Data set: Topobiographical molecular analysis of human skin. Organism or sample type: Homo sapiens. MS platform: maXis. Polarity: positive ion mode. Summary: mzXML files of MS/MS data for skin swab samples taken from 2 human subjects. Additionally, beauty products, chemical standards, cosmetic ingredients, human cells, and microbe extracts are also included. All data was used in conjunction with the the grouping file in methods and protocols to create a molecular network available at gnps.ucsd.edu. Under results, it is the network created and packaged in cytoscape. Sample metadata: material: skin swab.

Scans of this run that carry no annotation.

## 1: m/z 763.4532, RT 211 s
- vs above 50% of base peak: 760.460, 760.965, 761.468
- s 20-50%: 133.085, 481.261, 751.946
- m 5-20%: 134.089, 137.056, 181.050, 393.208, 569.318, 613.341, 752.942, 754.436

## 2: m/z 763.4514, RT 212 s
- vs above 50% of base peak: 760.459, 760.960, 763.442
- s 20-50%: 133.085, 181.049, 761.462
- m 5-20%: 177.110, 343.100, 349.183, 401.157, 437.235, 481.258, 525.285, 751.946

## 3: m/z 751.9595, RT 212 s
- vs above 50% of base peak: 133.084, 743.438, 749.404, 750.414
- s 20-50%: 138.063, 147.122, 220.120, 253.151, 355.885, 375.205, 391.195, 409.239, 672.536, 748.218

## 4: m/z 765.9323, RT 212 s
- vs above 50% of base peak: 762.936, 763.439, 765.925
- s 20-50%: 763.938
- m 5-20%: 133.087, 177.112, 181.053, 199.100, 349.179, 481.262, 525.293, 569.313, 754.428, 762.412

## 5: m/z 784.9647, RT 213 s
- vs above 50% of base peak: 782.475, 782.977
- s 20-50%: 133.087
- m 5-20%: 137.061, 177.114, 305.164, 349.181, 437.234, 481.265, 525.293, 611.335, 773.961, 774.468, 776.929

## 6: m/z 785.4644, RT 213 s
- vs above 50% of base peak: 782.472, 782.974, 783.474
- s 20-50%: 133.085, 177.114, 243.122, 305.159, 365.137, 481.264, 525.283, 776.443
- m 5-20%: 437.233, 569.318, 773.972

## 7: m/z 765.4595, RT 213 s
- vs above 50% of base peak: 133.087, 283.164, 349.197, 762.933, 763.450, 763.947
- s 20-50%: 326.189, 351.172, 383.209, 402.165, 406.228, 448.753, 654.346, 757.008

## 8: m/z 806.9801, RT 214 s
- vs above 50% of base peak: 804.487, 804.990
- s 20-50%: 133.083, 177.114, 221.136, 391.203, 393.204, 437.233, 798.459
- m 5-20%: 131.071, 149.098, 481.268, 525.289, 805.292

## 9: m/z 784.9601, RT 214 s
- vs above 50% of base peak: 365.135
- s 20-50%: 366.139, 782.475, 782.979, 784.954
- m 5-20%: 133.084, 165.099, 177.118, 365.198, 367.214, 481.258, 556.678, 569.312, 776.950

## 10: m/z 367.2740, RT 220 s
- vs above 50% of base peak: 365.133
- m 5-20%: 110.067, 123.078, 127.038, 172.118, 190.048, 195.100, 204.070, 225.109, 251.140, 267.160, 303.028, 344.084, 365.196

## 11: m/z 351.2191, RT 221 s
- vs above 50% of base peak: 349.199
- s 20-50%: 106.036, 146.072, 167.108, 181.092, 183.070, 187.094, 224.081, 227.172, 257.223, 277.147, 281.176, 294.141, 349.263

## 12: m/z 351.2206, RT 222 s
- vs above 50% of base peak: 349.201
- s 20-50%: 106.067, 115.048, 140.070, 149.135, 161.095, 193.097, 209.108, 282.138, 287.125, 288.036, 297.153, 333.209, 348.197

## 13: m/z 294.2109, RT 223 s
- vs above 50% of base peak: 209.119
- s 20-50%: 97.102, 109.067, 154.942, 195.103, 215.105, 226.029, 233.117, 253.139, 257.191, 261.147, 275.140, 276.155, 277.141

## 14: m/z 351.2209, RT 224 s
- vs above 50% of base peak: 349.197
- s 20-50%: 91.052, 110.074, 197.035, 224.176, 251.093, 266.848, 279.103, 289.175, 292.853, 295.049, 295.226, 334.209, 349.159

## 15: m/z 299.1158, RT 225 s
- vs above 50% of base peak: 146.063, 152.055, 211.054, 215.146, 257.244, 263.166, 275.261, 279.134, 280.135, 297.154
- s 20-50%: 97.992, 143.113, 151.049, 253.069

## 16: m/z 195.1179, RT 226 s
- vs above 50% of base peak: 195.114
- m 5-20%: 125.038, 139.051
- w below 5%: 105.032, 105.074, 119.025, 135.057, 155.069, 155.974, 157.058, 164.076, 167.086, 181.170, 184.105

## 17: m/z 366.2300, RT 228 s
- vs above 50% of base peak: 366.225
- m 5-20%: 290.179, 351.224, 364.180, 364.208
- w below 5%: 97.065, 177.088, 225.115, 231.142, 247.142, 255.177, 275.089, 331.171, 351.127

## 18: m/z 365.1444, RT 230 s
- vs above 50% of base peak: 105.032, 135.046, 172.053, 183.099, 207.098, 223.088, 269.192, 293.048, 347.222, 363.211
- s 20-50%: 205.063, 232.125, 263.119, 267.027

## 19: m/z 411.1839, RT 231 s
- vs above 50% of base peak: 217.083
- m 5-20%: 218.088, 225.112
- w below 5%: 117.072, 149.099, 173.137, 224.078, 245.140, 374.234

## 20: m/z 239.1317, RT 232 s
- vs above 50% of base peak: 163.076
- s 20-50%: 105.034
- m 5-20%: 164.079

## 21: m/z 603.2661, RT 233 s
- vs above 50% of base peak: 365.136
- s 20-50%: 261.109, 366.136
- m 5-20%: 177.110, 199.131, 214.123, 239.074, 257.156, 262.115, 385.123, 434.917, 539.338, 581.352, 600.271

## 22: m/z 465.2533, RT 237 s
- vs above 50% of base peak: 227.124, 261.111
- m 5-20%: 121.040, 126.011, 133.087, 139.056, 217.149, 228.129, 239.157, 258.097, 262.115, 448.261, 451.178, 465.254

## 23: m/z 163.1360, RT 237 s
- vs above 50% of base peak: 105.034
- m 5-20%: 106.037

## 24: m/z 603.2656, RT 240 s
- vs above 50% of base peak: 365.136
- s 20-50%: 261.111
- m 5-20%: 115.093, 161.105, 181.104, 262.115, 265.140, 315.174, 341.008, 366.139, 445.147, 510.556, 549.352, 601.301

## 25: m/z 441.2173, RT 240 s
- vs above 50% of base peak: 91.056, 117.091, 166.089, 185.131, 203.066, 225.124, 233.171, 400.268, 401.443, 425.316, 426.313, 439.234, 439.275
- s 20-50%: 175.128

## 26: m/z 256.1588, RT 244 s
- vs above 50% of base peak: 163.075
- m 5-20%: 105.033, 117.091, 164.079, 239.127

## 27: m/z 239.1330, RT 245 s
- vs above 50% of base peak: 163.075
- s 20-50%: 105.033
- m 5-20%: 117.092, 164.077

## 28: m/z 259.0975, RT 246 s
- vs above 50% of base peak: 101.062, 105.068, 107.093, 111.078, 124.037, 134.102, 163.078, 163.148, 164.073, 165.063, 167.144, 199.144, 212.196, 257.253

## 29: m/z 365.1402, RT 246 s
- vs above 50% of base peak: 365.136
- m 5-20%: 104.078, 131.085, 153.069, 167.073, 167.105, 182.070, 191.102, 213.089, 221.114, 229.121, 245.197, 334.893, 363.215

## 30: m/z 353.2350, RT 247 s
- vs above 50% of base peak: 351.216
- s 20-50%: 147.122, 165.058, 219.136, 231.193, 234.126, 256.102, 334.239, 351.179
- m 5-20%: 167.110, 188.937, 235.134, 278.220, 322.130
